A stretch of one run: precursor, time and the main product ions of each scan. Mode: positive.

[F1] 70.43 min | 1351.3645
Very strong: [221.0839 281.0504 341.0169]
Strong: [147.0652 149.0445 207.0317 225.0423 285.0093 299.0609 355.0689 359.0281]
Medium: [239.0949 266.9979 282.0511 342.0167 356.0697 400.9830 415.0348]

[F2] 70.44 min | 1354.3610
Very strong: [221.0840]
Strong: [149.0445 207.0321 225.0423 281.0503 282.0510 283.0475 299.0607 341.0167 342.0171 343.0157 355.0685]
Medium: [147.0651 222.0845 285.0088 356.0703 357.0683 359.0307]

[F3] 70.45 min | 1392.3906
Very strong: [1375.2682]
Strong: [636.7687 781.8286 826.9005 1026.1228 1193.5393 1207.2041 1331.2885 1333.0642 1336.7729 1345.9214 1376.1030]
Medium: [446.9825 599.1010 848.9851 1093.6119 1122.1035 1330.4857]

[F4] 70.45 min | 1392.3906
Very strong: [1392.4050]
Strong: [1373.5408 1374.3801]
Medium: [484.3820 663.3629 681.5403 787.8890 1076.4967 1162.2789 1231.1705 1278.1779 1304.8105 1329.6371 1332.3262 1334.4612 1347.5549 1372.3934 1375.1379]

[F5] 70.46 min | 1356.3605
Very strong: [149.0446 221.0842 281.0503]
Strong: [147.0657 222.0849 223.0806 225.0427 266.9986 268.9945 283.0475 285.0089 299.0609 301.0615 341.0174 342.0174 343.0162 355.0682 357.0663]

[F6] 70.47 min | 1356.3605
Very strong: [1356.3500]
Strong: [355.0667 356.0740 357.0573 429.0982 430.1073 431.0938]
Medium: [281.0781 341.0417 342.0977 343.0177 344.0201 358.0538 359.0464 432.1047 433.0729 504.2147 505.2065]

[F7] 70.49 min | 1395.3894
Very strong: [1334.3885 1377.4415]
Strong: [768.0096 793.7015 832.8129 1307.0442]
Medium: [639.1889 672.6790 769.7043 981.9480 1134.9093 1296.4652 1323.6602 1337.7878 1353.1018 1360.4667 1364.4536 1365.5024]

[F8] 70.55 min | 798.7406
Very strong: [524.5835 525.5767]
Strong: [523.6301 552.6301 553.6036]
Medium: [551.6213]
Weak: [496.5515 497.5766]

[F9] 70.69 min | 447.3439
Very strong: [141.0509 289.1042]
Strong: [307.1990]
Medium: [85.0188 99.0699]
Weak: [148.9475 429.4295 431.1739]

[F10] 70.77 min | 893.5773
Very strong: [501.5552 519.5440]
Medium: [339.9436 833.6158 875.8478]
Weak: [611.5631 636.5590 637.4758 808.5325 834.6402 874.7761 876.6753]

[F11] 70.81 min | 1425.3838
Very strong: [221.0839 281.0505 341.0170]
Strong: [147.0653 149.0445 207.0318 225.0423 266.9983 285.0095 299.0612 355.0694 359.0282]
Medium: [222.0844 239.0945 282.0518 342.0173 356.0702 400.9832]

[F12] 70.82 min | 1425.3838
Very strong: [221.0839 225.0422 281.0501 341.0164]
Strong: [149.0445 207.0314 266.9986 285.0092 299.0606 355.0689 359.0274]
Medium: [147.0652 239.0938 282.0521 342.0163 356.0710 400.9820 415.0358]

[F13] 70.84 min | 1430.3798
Very strong: [149.0445 221.0839 281.0503]
Strong: [147.0658 207.0329 222.0842 223.0814 225.0423 227.0390 282.0507 283.0489 299.0611 341.0167 342.0156 343.0155 355.0687 357.0681]
Medium: [359.0287]

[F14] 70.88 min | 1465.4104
Very strong: [831.9564 865.5627]
Strong: [856.7017 1209.1721 1279.5748 1373.3070 1397.5660 1442.0714 1447.5033]
Medium: [714.9365 853.4877 1081.1012 1205.1521 1379.4438 1393.1412 1405.6016]

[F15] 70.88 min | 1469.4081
Very strong: [1279.4500 1388.0402 1433.7869 1452.4398]
Strong: [722.7953 893.5271 894.7292 1010.7357 1084.6952 1167.5227 1396.2797 1451.7675 1453.6252]
Medium: [860.9197]

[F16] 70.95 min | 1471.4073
Very strong: [1453.2817]
Medium: [745.6458 837.8982 899.6208 953.1750 1035.2971 1060.9818 1151.1256 1189.9651 1261.3344 1326.4447 1327.5717 1397.4901 1410.8315 1418.3351 1428.3868 1435.2986 1454.3606]

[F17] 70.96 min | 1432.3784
Very strong: [221.0839 225.0426 281.0488 343.0143]
Strong: [149.0443 151.0418 207.0291 223.0805 224.0798 283.0473 284.0454 341.0210 342.0169 357.0698 361.0236 498.7752 725.4825 1021.2766]

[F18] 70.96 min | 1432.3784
Very strong: [357.0578 431.1171]
Strong: [342.9800 355.0628 356.1447 358.0614 429.0812 432.0998 433.0618 505.1694 506.1806]
Medium: [341.0633 342.0826 344.0182 430.1743 434.0999 504.2241 507.1516]

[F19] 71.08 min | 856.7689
Very strong: [839.8075]
Strong: [509.5635]
Medium: [183.9982 611.6335]
Weak: [535.6270 597.5881 599.6050]

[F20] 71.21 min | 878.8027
Very strong: [578.7037]
Strong: [577.7599 579.5707 604.6990 605.6229]
Medium: [603.7528 861.8702]
Weak: [860.8605]

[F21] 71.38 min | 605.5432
Very strong: [265.2230]
Strong: [266.2188]
Medium: [247.2110 248.2169 267.2121 321.2821 322.2914 339.2833 340.2823 530.5359]
Weak: [135.0457 149.0448 151.0588 163.0914 293.2480 323.2746 341.3053 531.5482]

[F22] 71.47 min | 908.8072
Very strong: [563.6847 625.6306]
Strong: [626.5757 891.8619]
Medium: [564.6222 609.6332 651.6663 892.8491]
Weak: [311.3338 603.6736 623.7136 627.5970 649.6315 652.6363]

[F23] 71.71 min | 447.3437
Very strong: [141.0410 289.0795]
Strong: [307.1536]
Medium: [85.0472 99.0382]
Weak: [148.9413 429.4184]

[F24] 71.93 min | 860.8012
Very strong: [184.0729]
Medium: [185.0765]
Weak: [186.0779]

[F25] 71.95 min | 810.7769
Very strong: [184.0729]
Strong: [537.4853 551.5020]
Medium: [523.4711 565.5178]
Weak: [95.0848 239.2370 509.4697]

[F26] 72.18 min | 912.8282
Very strong: [895.9307]
Strong: [563.6405 566.6895 567.6677 626.6467 627.6515 628.6573 629.6720]
Medium: [565.6845 613.6738 625.6757 630.6586 639.6920 654.7114 655.6821 895.1826]
Weak: [600.6275 653.6920]

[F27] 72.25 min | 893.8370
Very strong: [592.6353]
Strong: [591.6639 593.6581 594.6089 605.6768 606.6127 620.6368]
Medium: [565.6651 566.6023 577.6161 578.6334 579.6383 580.6149 619.6653 876.8840]
Weak: [311.2864 552.5872 637.6229]

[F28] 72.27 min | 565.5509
Very strong: [281.2366 309.2519]
Strong: [239.1914 253.2933 291.2242 297.2119 547.5082 548.4453]
Medium: [127.0103 141.0292 155.0764 169.0630 225.2480 263.1594 299.3353 325.3558 505.3688 546.8347]

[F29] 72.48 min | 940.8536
Very strong: [923.9699]
Strong: [592.7020]
Medium: [591.7290 593.6720 640.6923 641.6771 923.1281]
Weak: [315.2679 607.7040 653.6719 655.6897 656.7701 880.8572 921.9927]

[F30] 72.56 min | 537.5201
Very strong: [281.2468]
Strong: [225.2155 297.3003]
Medium: [99.1060 113.1419 127.1433 141.0831 155.1718 169.1028 520.3448]
Weak: [123.0329 137.1393 151.1963 183.2175 269.3275 291.3393 504.2986 519.6876]

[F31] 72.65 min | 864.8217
Very strong: [565.5762 591.6035]
Strong: [563.5739 577.6182 590.6038 847.8721]
Medium: [551.6160 564.6049 566.5972 567.5854 579.5739 589.6345 592.5870 593.6574 605.5923 846.8361]
Weak: [578.5838 619.7469]

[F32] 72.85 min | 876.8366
Very strong: [577.5869]
Strong: [603.6245]
Medium: [859.8957]
Weak: [575.5703 605.6418]

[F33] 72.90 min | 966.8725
Very strong: [949.8467]
Strong: [619.6619]
Medium: [620.6751 621.6647]
Weak: [591.6240 617.6299 639.6329 667.6484 693.6712]

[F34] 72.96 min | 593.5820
Very strong: [309.3054 575.5081]
Medium: [169.1598 183.1496 239.2720 253.2588 281.2481 291.2650 297.3132 308.3160 310.2778 325.3685 327.3638 533.5428 535.5482 557.5574 576.5822 584.9332]

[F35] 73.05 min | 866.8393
Very strong: [565.5179 593.5465]
Strong: [152.1236 163.9109 184.0734 208.7815 533.3766 672.2521]
Medium: [115.1119 167.0022 183.1133]

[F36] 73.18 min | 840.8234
Very strong: [822.9282]
Strong: [567.7100 823.8737]
Medium: [552.6049 566.6579 585.6118 677.8250 766.6338 780.5056 781.6035 782.7678]
Weak: [551.9741 742.6555 763.8391 783.5612 797.6656 805.7842 821.7158]

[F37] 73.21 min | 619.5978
Very strong: [363.3736 601.6004]
Medium: [335.2961 373.4438]

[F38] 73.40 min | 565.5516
Very strong: [309.3310 547.5522 548.4756]
Strong: [281.3432]
Medium: [141.1540 239.1988 282.3001 297.3527 299.3257 327.3853 371.1478 505.5173 507.4275 529.4916 546.7627]
Weak: [123.0499 155.0668 325.3544]

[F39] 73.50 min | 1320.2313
Very strong: [1302.4115]
Strong: [708.7410 709.6251 1260.2468]
Medium: [737.8129 1284.3801 1301.8103 1303.1307 1304.2013]
Weak: [695.8652 711.6284 736.7272 1037.9072 1232.3282 1258.2982 1259.1852 1262.4656 1275.8982]

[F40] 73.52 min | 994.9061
Very strong: [977.9865]
Strong: [647.6942]
Medium: [721.7363 977.2855]
Weak: [611.5754 649.7038 673.8121 695.7347]

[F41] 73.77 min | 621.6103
Very strong: [364.3786 365.3616 603.6461]
Strong: [155.1601 169.1924 197.1531 239.2701 281.1555 309.3183 337.3683 338.3669 347.3787 363.3447 392.4037 427.0450 602.6733 604.6047]
Medium: [183.2077]

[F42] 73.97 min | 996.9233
Very strong: [745.5107]
Strong: [938.8573 979.0048]
Medium: [228.9763 301.2210 356.1551 414.4276 489.8748 518.2256 671.7493 674.6031 678.9858 709.2261 709.3001 822.4417]

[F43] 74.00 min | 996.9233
Very strong: [979.9626]
Strong: [912.0004 979.1037]
Medium: [647.7116 649.7571 650.8448 651.7304 711.7894 723.7929 937.0650 938.9653]
Weak: [627.6185 712.8536 714.8383 739.8038 745.7850 908.9926 951.0320]

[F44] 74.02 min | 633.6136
Very strong: [377.3842 615.6168]
Strong: [359.3901]
Medium: [239.1966 265.2874 293.2903 349.3748 363.3569 391.4660 559.4716 573.5066 575.4926 597.6725 616.5903]
Weak: [183.1147 275.2702 297.2942 571.5795]

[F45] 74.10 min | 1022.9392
Very strong: [1005.9785]
Strong: [675.7620]
Medium: [1005.0062]
Weak: [611.6311 627.6192 628.6552 639.6949 710.6628 721.8117 723.7913 735.8024 737.7985 738.7689 739.7407 740.7930]

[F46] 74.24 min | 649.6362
Very strong: [392.4223 393.4036]
Strong: [373.3718 374.3938 375.3878 391.3861 593.4351 631.5502]
Medium: [169.1176 225.2249 589.4697 632.6052]
Weak: [151.0290 155.1198 211.1690 298.2931 309.3538 366.4348]

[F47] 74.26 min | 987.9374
Very strong: [688.8013 970.1107]
Strong: [603.7396 604.7454 687.8339 927.9700 971.0582]
Medium: [602.8034 660.7493 716.9135 819.8647 856.4868 873.7657 928.7390 930.0175 946.0574 951.9693 958.2811]

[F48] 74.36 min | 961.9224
Very strong: [688.7291 944.9426]
Strong: [661.6977 662.6753 687.6865]
Medium: [577.6390 578.5747 606.6857 648.7620 660.7224 674.7347 926.9207 944.1757]
Weak: [592.5270 634.7836 647.6639 673.7200 676.7349]

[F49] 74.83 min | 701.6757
Very strong: [391.3743 419.4608 683.6534]
Strong: [373.3544 401.4716 641.5981 684.5765]
Medium: [289.2751 613.5418 627.6114 642.7180 643.6803 665.6173 685.5775]
Weak: [205.2341 247.2790 307.3783 417.4631]

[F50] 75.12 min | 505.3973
Very strong: [487.4065]
Medium: [445.3204 447.2564 488.4009 496.8748]
Weak: [281.1335 403.4371 417.2010 420.2154 429.3587 446.3146 459.7078 460.7606 461.5204 463.4637 469.4706 489.2522 497.4772]

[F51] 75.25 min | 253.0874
Very strong: [192.9393 210.9382 235.1375]
Strong: [194.9960 196.1127]
Medium: [138.0727 168.9448 217.1201 236.2278]
Weak: [178.0440 194.0986 197.0549 207.1359 225.0391]

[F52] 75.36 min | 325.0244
Very strong: [266.9889]
Strong: [224.9785 266.0054]
Medium: [223.9777]
Weak: [222.9934]

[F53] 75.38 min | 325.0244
Very strong: [266.0427 308.2773]
Strong: [267.0845 307.2686 309.2971]
Medium: [265.1917 268.2134]
Weak: [123.1315 226.1746 237.2736 252.2206 263.2878 283.2285 284.2813 289.2922 290.2751]

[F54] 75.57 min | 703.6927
Very strong: [184.0035 685.6984]
Strong: [364.2427 365.3712 686.6640]
Medium: [339.3099 619.4862 643.6504 644.5191 645.5164]
Weak: [309.2698 335.3544 629.4767 641.4183 643.0120 646.5798 659.5569 667.6268]

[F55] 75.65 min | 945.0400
Very strong: [927.9664]
Strong: [926.9910]
Medium: [782.5273 926.2850]
Weak: [783.7036 859.6369 860.6411 882.8835 884.8523 885.6407 886.9533 908.7220 909.6561]

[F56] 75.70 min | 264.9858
Very strong: [222.9763]
Strong: [223.9779 264.9860]
Medium: [221.9923]
Weak: [224.9789 247.2417 247.9717]

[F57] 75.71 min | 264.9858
Very strong: [247.2313]
Medium: [205.1032 246.1956]
Weak: [95.0842 135.1128 149.1179 151.0970 163.1814 177.1798 219.2401 229.1448 248.2289]

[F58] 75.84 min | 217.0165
Very strong: [157.0220]
Strong: [173.0804 199.0688]
Medium: [59.0890 155.0822 175.0990]
Weak: [111.0713 114.0324 115.0527 158.1185 174.0825 189.1111 200.0740]

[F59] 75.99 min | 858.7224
Very strong: [183.9580]
Medium: [840.6284 841.6071]
Weak: [574.8144 594.4982 602.4830 622.7768 773.1075 773.8183 798.8140 799.8520 800.9219 822.7203 823.7523]

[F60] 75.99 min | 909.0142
Very strong: [184.0730]
Strong: [674.9487]
Medium: [283.0188 400.9973 607.5612 850.9716]
Weak: [146.9817 150.1292 294.7679 384.2908 531.7047 605.5457 625.5158 627.5304 642.8683 652.3750 658.9449 764.8659]

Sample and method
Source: Homo sapiens
Instrument: LTQ Orbitrap Velos
Study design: Human Calu-3 2B4 lung cells were mock-treated or infected with MERS-CoV variants (icMERS, RFP-reporter, and deletion mutants delta16, delta35, delta4b) and sampled over a time course. Lipid extracts were analysed to study the host lipidome response to infection.
Sample: time: 3 hours; treatment: MERS-CoV delta16 mutant infection; method: lipidomics, positive mode; material: Calu-3 2B4 cells
Data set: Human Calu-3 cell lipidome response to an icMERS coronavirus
